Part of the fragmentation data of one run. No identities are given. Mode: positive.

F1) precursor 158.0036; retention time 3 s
{"MZ": [55.935, 70.943, 72.938, 78.998, 90.949, 97.008, 106.993, 111.969, 125.003, 125.962, 128.951, 135.946, 146.962, 153.956],
 "I": [0.735, 0.062, 0.123, 0.131, 0.077, 0.594, 0.420, 0.097, 1.000, 0.075, 0.212, 0.101, 0.136, 0.070]}

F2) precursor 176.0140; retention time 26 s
{"MZ": [55.935, 72.938, 78.998, 88.969, 97.008, 106.993, 125.003, 125.962, 128.951, 135.946, 146.962, 153.956, 158.003, 176.014],
 "I": [0.388, 0.066, 0.117, 0.053, 0.461, 0.474, 1.000, 0.053, 0.221, 0.121, 0.180, 0.064, 0.239, 0.113]}

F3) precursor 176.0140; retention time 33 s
{"MZ": [55.935, 72.938, 78.998, 88.969, 90.948, 97.008, 106.993, 125.003, 128.951, 135.946, 146.962, 153.956, 158.003, 176.014],
 "I": [0.495, 0.081, 0.114, 0.076, 0.073, 0.494, 0.509, 1.000, 0.268, 0.117, 0.173, 0.074, 0.265, 0.102]}

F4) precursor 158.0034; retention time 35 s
{"MZ": [53.040, 55.935, 70.943, 72.938, 78.998, 95.050, 97.008, 106.993, 111.969, 125.003, 128.951, 135.946, 146.962, 153.957],
 "I": [0.073, 0.397, 0.041, 0.058, 0.156, 0.045, 0.653, 0.490, 0.097, 1.000, 0.094, 0.068, 0.063, 0.047]}

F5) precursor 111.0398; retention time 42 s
{"MZ": [55.055, 56.966, 69.984, 75.992, 79.019, 83.015, 87.994, 101.026, 105.004, 106.005],
 "I": [0.030, 1.000, 0.034, 0.013, 0.024, 0.020, 0.108, 0.065, 0.029, 0.119]}

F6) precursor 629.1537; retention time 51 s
{"MZ": [62.983, 132.004, 146.019, 175.046, 178.009, 203.077, 204.025, 217.056, 233.052, 247.066, 279.057, 315.080, 337.063, 629.153],
 "I": [0.039, 0.107, 0.046, 0.034, 0.032, 0.062, 0.120, 0.035, 0.039, 0.034, 0.102, 0.157, 1.000, 0.328]}

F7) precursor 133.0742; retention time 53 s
{"MZ": [63.941, 90.056, 91.059, 92.060],
 "I": [0.025, 0.551, 1.000, 0.050]}

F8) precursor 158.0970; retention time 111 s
{"MZ": [53.040, 55.935, 70.943, 72.938, 78.998, 95.050, 97.008, 106.993, 111.969, 125.003, 128.951, 141.018, 146.962, 158.097],
 "I": [0.055, 0.216, 0.027, 0.028, 0.143, 0.031, 0.606, 0.460, 0.054, 1.000, 0.042, 0.047, 0.038, 0.396]}

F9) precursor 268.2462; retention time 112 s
{"MZ": [57.071, 59.032, 61.011, 67.085, 73.048, 75.027, 77.043, 79.022, 91.058, 93.037, 95.017, 136.062, 241.123, 245.230],
 "I": [0.060, 0.121, 0.117, 0.038, 0.084, 0.104, 0.216, 0.055, 0.227, 0.282, 0.040, 1.000, 0.042, 0.167]}

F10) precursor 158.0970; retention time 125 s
{"MZ": [53.039, 55.935, 72.938, 78.998, 84.082, 95.050, 97.008, 106.993, 111.969, 125.003, 128.951, 141.019, 146.962, 158.097],
 "I": [0.053, 0.195, 0.030, 0.128, 0.032, 0.048, 0.599, 0.498, 0.059, 1.000, 0.043, 0.050, 0.037, 0.415]}

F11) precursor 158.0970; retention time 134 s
{"MZ": [53.040, 55.935, 72.938, 78.998, 95.050, 97.008, 106.993, 111.969, 125.003, 128.951, 135.946, 141.019, 146.962, 158.097],
 "I": [0.050, 0.242, 0.030, 0.134, 0.041, 0.629, 0.417, 0.042, 1.000, 0.057, 0.035, 0.043, 0.049, 0.404]}

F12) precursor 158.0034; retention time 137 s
{"MZ": [53.040, 55.935, 70.943, 72.938, 78.998, 95.050, 97.008, 106.993, 111.969, 112.076, 125.003, 128.951, 141.019, 146.962],
 "I": [0.057, 0.143, 0.041, 0.031, 0.156, 0.041, 0.605, 0.441, 0.052, 0.024, 1.000, 0.045, 0.032, 0.024]}

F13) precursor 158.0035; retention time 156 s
{"MZ": [53.040, 55.935, 70.943, 72.938, 78.998, 95.050, 97.008, 106.993, 111.969, 125.003, 128.951, 129.979, 141.001, 146.962],
 "I": [0.079, 0.173, 0.037, 0.031, 0.154, 0.044, 0.645, 0.429, 0.049, 1.000, 0.050, 0.030, 0.028, 0.050]}

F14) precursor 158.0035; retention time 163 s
{"MZ": [53.040, 54.948, 55.935, 70.943, 78.998, 95.050, 97.008, 106.993, 111.969, 125.003, 128.951, 129.979, 146.962, 158.004],
 "I": [0.069, 0.025, 0.199, 0.043, 0.141, 0.047, 0.681, 0.508, 0.075, 1.000, 0.043, 0.025, 0.036, 0.030]}

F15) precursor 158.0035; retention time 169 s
{"MZ": [53.040, 55.935, 70.943, 72.938, 78.998, 95.050, 97.008, 106.993, 111.969, 125.003, 128.951, 135.946, 146.962, 158.003],
 "I": [0.065, 0.175, 0.039, 0.024, 0.164, 0.047, 0.632, 0.445, 0.044, 1.000, 0.050, 0.031, 0.042, 0.027]}

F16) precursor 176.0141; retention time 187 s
{"MZ": [55.935, 72.938, 78.998, 88.969, 97.008, 102.056, 106.993, 125.003, 128.951, 135.946, 146.962, 153.956, 158.003, 176.014],
 "I": [0.210, 0.031, 0.095, 0.034, 0.509, 0.040, 0.530, 1.000, 0.120, 0.051, 0.084, 0.034, 0.264, 0.154]}

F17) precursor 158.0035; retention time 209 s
{"MZ": [53.040, 55.935, 70.943, 72.938, 78.998, 88.953, 95.050, 97.008, 106.993, 111.969, 125.003, 128.951, 135.945, 146.962],
 "I": [0.077, 0.207, 0.030, 0.031, 0.136, 0.027, 0.035, 0.648, 0.501, 0.061, 1.000, 0.042, 0.033, 0.047]}

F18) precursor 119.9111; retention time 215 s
{"MZ": [53.040, 91.055, 93.071, 103.055],
 "I": [0.047, 0.094, 0.367, 1.000]}

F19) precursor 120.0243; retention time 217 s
{"MZ": [91.055, 93.071, 103.055],
 "I": [0.071, 0.361, 1.000]}

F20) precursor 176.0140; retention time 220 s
{"MZ": [55.935, 72.938, 78.998, 97.008, 106.993, 125.003, 128.951, 130.066, 135.946, 146.962, 148.019, 153.957, 158.003, 176.013],
 "I": [0.164, 0.043, 0.115, 0.459, 0.477, 1.000, 0.094, 0.037, 0.056, 0.095, 0.030, 0.051, 0.258, 0.133]}

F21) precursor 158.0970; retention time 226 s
{"MZ": [53.040, 55.935, 70.943, 72.938, 78.998, 95.050, 97.008, 106.993, 111.969, 125.003, 128.951, 135.946, 146.962, 158.097],
 "I": [0.065, 0.272, 0.044, 0.041, 0.149, 0.047, 0.660, 0.464, 0.083, 1.000, 0.081, 0.056, 0.048, 0.400]}

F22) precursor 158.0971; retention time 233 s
{"MZ": [53.040, 55.935, 70.943, 78.998, 95.050, 97.008, 106.993, 111.969, 125.003, 128.951, 135.946, 141.019, 146.961, 158.097],
 "I": [0.066, 0.312, 0.055, 0.148, 0.038, 0.644, 0.461, 0.084, 1.000, 0.070, 0.048, 0.040, 0.054, 0.421]}

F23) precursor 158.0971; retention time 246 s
{"MZ": [53.040, 55.935, 70.943, 72.938, 78.998, 97.008, 106.993, 111.969, 125.003, 128.952, 135.946, 146.962, 153.957, 158.097],
 "I": [0.052, 0.304, 0.042, 0.048, 0.142, 0.636, 0.451, 0.064, 1.000, 0.070, 0.042, 0.040, 0.036, 0.428]}

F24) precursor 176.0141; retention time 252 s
{"MZ": [55.935, 72.938, 78.998, 97.008, 106.993, 125.003, 128.951, 130.066, 135.946, 146.962, 148.019, 153.956, 158.003, 176.014],
 "I": [0.151, 0.038, 0.105, 0.457, 0.485, 1.000, 0.092, 0.042, 0.041, 0.051, 0.026, 0.031, 0.235, 0.114]}

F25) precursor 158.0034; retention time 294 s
{"MZ": [53.039, 55.935, 78.998, 95.086, 97.008, 106.993, 112.076, 112.113, 120.025, 125.003, 130.008, 130.065, 141.018, 148.019],
 "I": [0.024, 0.059, 0.163, 0.056, 0.740, 0.545, 0.031, 0.041, 0.041, 1.000, 0.055, 0.031, 0.034, 0.072]}

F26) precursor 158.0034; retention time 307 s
{"MZ": [55.935, 78.998, 95.086, 97.008, 106.993, 112.077, 120.024, 125.003, 128.951, 130.008, 130.065, 141.018, 148.019, 158.003],
 "I": [0.060, 0.173, 0.030, 0.667, 0.469, 0.019, 0.038, 1.000, 0.025, 0.067, 0.026, 0.036, 0.093, 0.030]}

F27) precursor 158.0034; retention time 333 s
{"MZ": [55.935, 58.066, 64.935, 78.998, 97.008, 106.993, 112.077, 120.024, 125.003, 130.008, 130.066, 141.018, 148.019, 158.004],
 "I": [0.024, 0.045, 0.017, 0.140, 0.654, 0.451, 0.030, 0.051, 1.000, 0.104, 0.025, 0.030, 0.109, 0.032]}

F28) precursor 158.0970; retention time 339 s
{"MZ": [55.935, 69.071, 78.998, 97.008, 106.993, 112.076, 112.113, 117.960, 120.024, 125.003, 130.009, 141.019, 148.019, 158.097],
 "I": [0.038, 0.023, 0.145, 0.679, 0.408, 0.033, 0.050, 0.026, 0.045, 1.000, 0.090, 0.069, 0.141, 0.861]}

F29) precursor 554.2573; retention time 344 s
{"MZ": [86.097, 125.001, 184.074, 554.255],
 "I": [0.122, 0.057, 0.169, 1.000]}

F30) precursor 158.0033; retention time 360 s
{"MZ": [55.935, 60.988, 78.998, 95.086, 97.008, 106.993, 112.113, 120.024, 125.003, 130.008, 130.087, 141.019, 148.019, 158.004],
 "I": [0.027, 0.022, 0.188, 0.025, 0.677, 0.539, 0.029, 0.055, 1.000, 0.091, 0.023, 0.025, 0.121, 0.049]}

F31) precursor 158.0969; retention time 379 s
{"MZ": [55.935, 58.066, 69.082, 78.998, 97.008, 106.993, 112.076, 120.024, 125.003, 130.008, 130.066, 141.019, 148.019, 158.097],
 "I": [0.045, 0.023, 0.031, 0.164, 0.655, 0.496, 0.038, 0.075, 1.000, 0.111, 0.023, 0.063, 0.102, 0.904]}

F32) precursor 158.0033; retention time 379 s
{"MZ": [55.935, 58.066, 78.998, 84.082, 97.008, 106.993, 112.113, 120.024, 125.003, 130.009, 130.066, 141.019, 148.019, 158.004],
 "I": [0.034, 0.033, 0.168, 0.026, 0.710, 0.502, 0.029, 0.077, 1.000, 0.077, 0.021, 0.042, 0.145, 0.030]}

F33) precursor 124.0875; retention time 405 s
{"MZ": [90.958, 96.045, 112.040, 124.088],
 "I": [0.133, 0.494, 0.708, 1.000]}

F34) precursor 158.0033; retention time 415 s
{"MZ": [56.050, 69.031, 78.998, 95.086, 97.008, 106.993, 112.077, 112.113, 120.024, 125.003, 130.009, 141.019, 148.019, 158.003],
 "I": [0.022, 0.027, 0.199, 0.023, 0.597, 0.506, 0.045, 0.029, 0.073, 1.000, 0.128, 0.040, 0.167, 0.033]}

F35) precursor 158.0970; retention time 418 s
{"MZ": [55.935, 60.988, 68.981, 78.998, 97.008, 106.993, 112.076, 112.113, 120.024, 125.003, 130.008, 141.019, 148.019, 158.097],
 "I": [0.041, 0.030, 0.024, 0.174, 0.709, 0.518, 0.041, 0.036, 0.078, 0.983, 0.138, 0.082, 0.168, 1.000]}

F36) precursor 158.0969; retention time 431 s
{"MZ": [53.040, 55.935, 78.998, 95.087, 97.008, 106.993, 112.077, 112.113, 120.024, 125.003, 130.009, 141.019, 148.019, 158.097],
 "I": [0.023, 0.041, 0.116, 0.022, 0.679, 0.514, 0.028, 0.027, 0.079, 0.962, 0.097, 0.096, 0.135, 1.000]}

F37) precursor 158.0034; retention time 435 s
{"MZ": [55.935, 78.998, 95.087, 97.008, 102.014, 106.993, 112.077, 112.112, 120.024, 125.003, 130.008, 131.081, 141.019, 148.019],
 "I": [0.031, 0.190, 0.020, 0.704, 0.023, 0.462, 0.043, 0.038, 0.100, 1.000, 0.127, 0.021, 0.056, 0.151]}

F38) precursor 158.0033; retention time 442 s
{"MZ": [55.935, 58.066, 60.988, 78.998, 97.008, 102.014, 106.993, 112.076, 120.024, 125.003, 130.009, 141.019, 148.019, 158.003],
 "I": [0.042, 0.024, 0.026, 0.170, 0.663, 0.019, 0.504, 0.025, 0.061, 1.000, 0.125, 0.025, 0.148, 0.031]}

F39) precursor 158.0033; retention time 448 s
{"MZ": [53.040, 55.935, 58.066, 78.998, 95.086, 97.008, 106.993, 112.076, 112.113, 120.024, 125.003, 130.008, 141.019, 148.019],
 "I": [0.021, 0.035, 0.023, 0.165, 0.026, 0.627, 0.493, 0.042, 0.028, 0.092, 1.000, 0.099, 0.040, 0.159]}

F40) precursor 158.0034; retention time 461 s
{"MZ": [55.936, 58.066, 69.032, 78.998, 97.008, 102.092, 106.993, 112.076, 120.024, 125.003, 130.009, 141.019, 148.019, 158.003],
 "I": [0.034, 0.032, 0.031, 0.165, 0.688, 0.019, 0.405, 0.026, 0.076, 1.000, 0.127, 0.036, 0.172, 0.035]}

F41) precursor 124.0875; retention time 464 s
{"MZ": [73.970, 93.127, 96.045, 112.040, 124.088],
 "I": [0.086, 0.115, 0.234, 0.485, 1.000]}

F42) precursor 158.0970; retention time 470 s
{"MZ": [55.935, 78.998, 84.082, 97.008, 102.092, 106.993, 112.076, 120.024, 125.003, 130.009, 130.065, 141.019, 148.019, 158.097],
 "I": [0.069, 0.152, 0.030, 0.685, 0.028, 0.448, 0.025, 0.121, 1.000, 0.122, 0.025, 0.059, 0.143, 0.936]}

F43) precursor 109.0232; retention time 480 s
{"MZ": [67.055, 68.051, 68.983, 72.938, 81.071, 88.954, 89.049, 102.977],
 "I": [1.000, 0.563, 0.606, 0.539, 0.591, 0.372, 0.344, 0.381]}

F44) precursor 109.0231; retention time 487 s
{"MZ": [56.958, 67.055, 68.050, 81.071],
 "I": [0.311, 1.000, 0.583, 0.417]}

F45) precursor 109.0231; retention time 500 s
{"MZ": [67.055, 68.050, 72.938, 78.027],
 "I": [1.000, 0.542, 0.698, 0.489]}

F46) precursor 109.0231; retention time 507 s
{"MZ": [67.055, 68.050, 82.942],
 "I": [1.000, 0.977, 0.443]}

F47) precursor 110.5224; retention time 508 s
{"MZ": [56.249, 57.356, 66.966, 72.938, 74.530, 100.587, 108.517],
 "I": [0.511, 0.523, 0.580, 1.000, 0.541, 0.613, 0.506]}

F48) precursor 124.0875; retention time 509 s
{"MZ": [59.990, 96.045, 112.040, 124.087],
 "I": [0.085, 0.212, 0.567, 1.000]}

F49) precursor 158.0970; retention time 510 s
{"MZ": [55.935, 58.066, 78.998, 97.008, 106.993, 112.076, 112.113, 117.960, 120.024, 125.003, 130.009, 141.019, 148.019, 158.097],
 "I": [0.048, 0.043, 0.180, 0.669, 0.466, 0.030, 0.042, 0.031, 0.085, 0.932, 0.143, 0.084, 0.167, 1.000]}

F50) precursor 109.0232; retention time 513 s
{"MZ": [67.055, 68.050],
 "I": [1.000, 0.564]}

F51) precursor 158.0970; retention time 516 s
{"MZ": [55.935, 58.066, 78.998, 97.008, 106.993, 112.076, 117.960, 120.024, 125.003, 130.008, 131.082, 141.019, 148.019, 158.097],
 "I": [0.061, 0.027, 0.152, 0.727, 0.513, 0.035, 0.029, 0.112, 0.988, 0.133, 0.030, 0.076, 0.158, 1.000]}

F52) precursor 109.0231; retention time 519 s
{"MZ": [67.055, 68.047, 68.050],
 "I": [1.000, 0.392, 0.707]}

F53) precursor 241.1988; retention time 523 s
{"MZ": [55.055, 57.071, 75.027, 80.885, 81.071, 93.037, 116.053, 118.156, 128.877, 200.201, 213.832, 218.033, 241.199],
 "I": [0.044, 0.035, 0.372, 0.032, 0.040, 1.000, 0.187, 0.043, 0.032, 0.054, 0.041, 0.040, 0.252]}

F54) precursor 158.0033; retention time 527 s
{"MZ": [55.935, 58.066, 78.998, 95.086, 97.008, 106.993, 112.112, 113.024, 120.024, 125.003, 130.008, 141.019, 148.019, 158.003],
 "I": [0.044, 0.041, 0.168, 0.028, 0.718, 0.464, 0.030, 0.026, 0.084, 1.000, 0.137, 0.063, 0.161, 0.056]}

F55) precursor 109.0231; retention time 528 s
{"MZ": [67.055, 68.050, 72.938, 81.071],
 "I": [1.000, 0.426, 0.577, 0.411]}

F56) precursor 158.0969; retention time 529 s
{"MZ": [55.935, 58.066, 74.938, 78.998, 97.008, 106.993, 112.076, 112.113, 120.024, 125.003, 130.009, 141.018, 148.019, 158.097],
 "I": [0.066, 0.028, 0.030, 0.174, 0.698, 0.450, 0.040, 0.029, 0.118, 0.968, 0.129, 0.082, 0.183, 1.000]}

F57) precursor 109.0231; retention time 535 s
{"MZ": [55.936, 67.055, 68.050, 72.938, 82.066],
 "I": [0.424, 0.853, 1.000, 0.699, 0.358]}

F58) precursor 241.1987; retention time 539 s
{"MZ": [67.055, 75.027, 84.980, 93.037, 115.058, 116.053, 200.202, 241.199],
 "I": [0.030, 0.344, 0.032, 1.000, 0.050, 0.216, 0.086, 0.246]}

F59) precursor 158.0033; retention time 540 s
{"MZ": [55.935, 56.050, 70.066, 78.998, 97.008, 102.092, 106.993, 112.077, 120.024, 125.003, 130.008, 141.019, 148.019, 158.004],
 "I": [0.042, 0.032, 0.025, 0.142, 0.604, 0.028, 0.445, 0.040, 0.089, 1.000, 0.108, 0.071, 0.191, 0.023]}

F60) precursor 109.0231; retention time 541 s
{"MZ": [67.055, 68.051, 72.938, 75.952, 87.005, 90.949],
 "I": [1.000, 0.809, 0.948, 0.589, 0.770, 0.879]}

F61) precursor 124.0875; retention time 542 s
{"MZ": [96.045, 112.040, 120.104, 124.087],
 "I": [0.225, 0.457, 0.087, 1.000]}

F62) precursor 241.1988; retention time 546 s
{"MZ": [55.055, 57.071, 75.027, 81.071, 93.037, 102.124, 115.058, 116.053, 121.906, 200.202, 241.199],
 "I": [0.067, 0.034, 0.381, 0.031, 1.000, 0.034, 0.039, 0.165, 0.029, 0.047, 0.256]}

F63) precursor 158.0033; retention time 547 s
{"MZ": [53.040, 55.935, 58.066, 78.998, 97.008, 106.993, 112.076, 117.960, 120.024, 125.003, 130.009, 141.019, 148.019, 158.004],
 "I": [0.029, 0.039, 0.041, 0.135, 0.643, 0.480, 0.025, 0.028, 0.077, 1.000, 0.163, 0.035, 0.207, 0.037]}

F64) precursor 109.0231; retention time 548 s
{"MZ": [67.055, 68.050, 72.938, 76.978],
 "I": [1.000, 0.997, 0.984, 0.464]}

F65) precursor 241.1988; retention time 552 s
{"MZ": [50.895, 55.055, 57.071, 62.991, 75.027, 93.037, 96.049, 96.997, 115.058, 116.053, 200.202, 241.199],
 "I": [0.033, 0.034, 0.034, 0.040, 0.443, 1.000, 0.031, 0.033, 0.057, 0.174, 0.034, 0.281]}

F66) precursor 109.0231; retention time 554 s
{"MZ": [66.076, 67.055, 68.050, 72.938],
 "I": [0.355, 1.000, 0.826, 0.632]}

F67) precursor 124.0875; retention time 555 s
{"MZ": [54.085, 96.045, 107.871, 112.040, 124.088],
 "I": [0.066, 0.090, 0.079, 0.404, 1.000]}

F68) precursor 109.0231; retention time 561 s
{"MZ": [67.055, 68.050, 70.943, 72.938, 87.005],
 "I": [0.642, 1.000, 0.381, 0.478, 0.639]}

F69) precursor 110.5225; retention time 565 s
{"MZ": [72.938, 81.981, 103.980],
 "I": [1.000, 0.467, 0.483]}

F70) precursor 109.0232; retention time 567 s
{"MZ": [59.888, 67.055, 68.050, 72.938, 81.070, 83.891, 87.005, 106.052],
 "I": [0.526, 0.844, 0.565, 1.000, 0.645, 0.492, 0.817, 0.435]}

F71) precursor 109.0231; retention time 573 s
{"MZ": [67.055, 68.050, 72.938, 81.071, 87.005],
 "I": [0.861, 1.000, 0.872, 0.650, 0.703]}

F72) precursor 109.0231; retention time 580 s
{"MZ": [67.055, 68.050, 72.938, 87.005],
 "I": [1.000, 0.965, 0.944, 0.650]}

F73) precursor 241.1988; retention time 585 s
{"MZ": [55.055, 57.071, 62.991, 75.027, 77.901, 93.037, 115.058, 116.053, 200.202, 216.817, 241.199],
 "I": [0.040, 0.048, 0.052, 0.429, 0.030, 1.000, 0.047, 0.193, 0.065, 0.036, 0.289]}

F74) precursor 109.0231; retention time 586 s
{"MZ": [53.019, 67.055, 68.050, 72.938, 86.007, 87.005, 90.948],
 "I": [0.312, 1.000, 0.709, 0.551, 0.358, 0.509, 0.673]}

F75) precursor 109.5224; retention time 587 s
{"MZ": [68.974, 72.938, 87.956],
 "I": [0.861, 1.000, 0.399]}

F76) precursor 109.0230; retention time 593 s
{"MZ": [67.055, 67.091, 68.050, 72.938, 81.071, 82.066, 87.005, 90.948],
 "I": [0.633, 0.415, 1.000, 0.833, 0.799, 0.505, 0.672, 0.586]}

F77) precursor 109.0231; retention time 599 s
{"MZ": [64.901, 67.055, 68.050, 70.098, 70.943, 72.938, 82.066, 83.002, 87.005, 88.981, 90.948],
 "I": [0.296, 0.610, 1.000, 0.317, 0.422, 0.677, 0.388, 0.334, 0.657, 0.370, 0.535]}

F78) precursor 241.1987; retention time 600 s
{"MZ": [53.986, 57.071, 75.027, 81.071, 83.086, 93.037, 115.058, 116.053, 184.158, 189.042, 198.784, 200.201, 241.199],
 "I": [0.024, 0.044, 0.414, 0.032, 0.034, 1.000, 0.035, 0.261, 0.032, 0.031, 0.025, 0.038, 0.324]}

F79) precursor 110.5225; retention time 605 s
{"MZ": [63.381, 68.976, 72.938, 87.651, 94.757],
 "I": [0.388, 0.823, 1.000, 0.434, 0.493]}

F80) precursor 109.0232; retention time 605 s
{"MZ": [54.035, 67.055, 68.050, 70.943, 72.938, 81.034, 87.005, 90.949],
 "I": [0.398, 0.901, 0.904, 0.559, 1.000, 0.469, 0.790, 0.433]}

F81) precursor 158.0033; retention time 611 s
{"MZ": [55.935, 58.066, 60.987, 70.016, 78.998, 84.045, 97.008, 106.993, 112.076, 112.113, 120.024, 125.003, 130.008, 148.019],
 "I": [0.043, 0.045, 0.034, 0.027, 0.221, 0.027, 0.669, 0.524, 0.047, 0.037, 0.133, 1.000, 0.142, 0.183]}

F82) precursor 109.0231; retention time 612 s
{"MZ": [67.055, 68.050, 72.938, 105.890],
 "I": [0.874, 1.000, 0.576, 0.362]}

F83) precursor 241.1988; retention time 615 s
{"MZ": [52.064, 53.960, 59.032, 60.004, 69.071, 75.027, 93.037, 115.058, 116.053, 127.051, 200.202, 241.199],
 "I": [0.023, 0.022, 0.029, 0.024, 0.029, 0.469, 1.000, 0.050, 0.221, 0.026, 0.048, 0.311]}

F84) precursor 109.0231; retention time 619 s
{"MZ": [67.055, 68.050, 70.943, 72.938, 81.071, 86.007, 87.005, 90.949],
 "I": [0.767, 0.695, 0.354, 0.726, 0.472, 0.544, 1.000, 0.447]}

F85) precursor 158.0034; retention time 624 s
{"MZ": [54.995, 55.935, 78.998, 86.097, 97.008, 106.993, 112.112, 120.024, 125.003, 130.008, 141.019, 147.819, 148.019, 158.004],
 "I": [0.033, 0.044, 0.162, 0.038, 0.644, 0.428, 0.037, 0.112, 1.000, 0.135, 0.096, 0.032, 0.185, 0.031]}

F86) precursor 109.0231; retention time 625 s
{"MZ": [67.055, 68.050, 70.943, 71.941, 72.938, 81.071, 87.005, 91.066],
 "I": [0.596, 0.804, 0.433, 0.377, 1.000, 0.315, 0.525, 0.331]}

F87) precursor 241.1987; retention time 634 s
{"MZ": [57.071, 67.055, 75.027, 88.077, 93.037, 115.058, 116.053, 125.000, 200.201, 211.853, 227.964, 232.184, 241.199],
 "I": [0.065, 0.033, 0.419, 0.049, 1.000, 0.079, 0.244, 0.030, 0.279, 0.026, 0.030, 0.027, 0.268]}

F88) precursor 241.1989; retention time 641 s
{"MZ": [57.071, 59.032, 69.070, 75.027, 93.037, 115.058, 116.053, 135.850, 148.977, 200.201, 241.199],
 "I": [0.039, 0.029, 0.027, 0.352, 1.000, 0.039, 0.234, 0.021, 0.028, 0.164, 0.252]}

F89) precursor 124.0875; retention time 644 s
{"MZ": [56.939, 76.093, 96.045, 112.040, 124.087],
 "I": [0.051, 0.066, 0.075, 0.258, 1.000]}

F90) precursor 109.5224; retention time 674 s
{"MZ": [50.649, 58.242, 64.286, 68.589, 72.938, 87.005],
 "I": [0.423, 0.341, 0.387, 1.000, 0.611, 0.575]}

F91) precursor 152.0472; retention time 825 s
{"MZ": [79.000, 87.005, 88.005, 89.003, 97.010, 100.015, 111.021, 112.018, 113.964, 115.965, 116.973, 133.975, 138.980, 139.988],
 "I": [0.070, 0.023, 0.704, 0.022, 0.219, 0.073, 1.000, 0.037, 0.035, 0.442, 0.068, 0.164, 0.105, 0.040]}

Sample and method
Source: Mus musculus
Acquired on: Q Exactive
Preparation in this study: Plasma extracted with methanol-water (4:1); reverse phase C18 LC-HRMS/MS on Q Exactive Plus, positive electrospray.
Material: blood plasma
Extract: methanol-water (4:1)
Health: healthy
Treatment: antibiotics
Method: C18 positive, Q Exactive Plus
Strain: C57Bl/6j
Data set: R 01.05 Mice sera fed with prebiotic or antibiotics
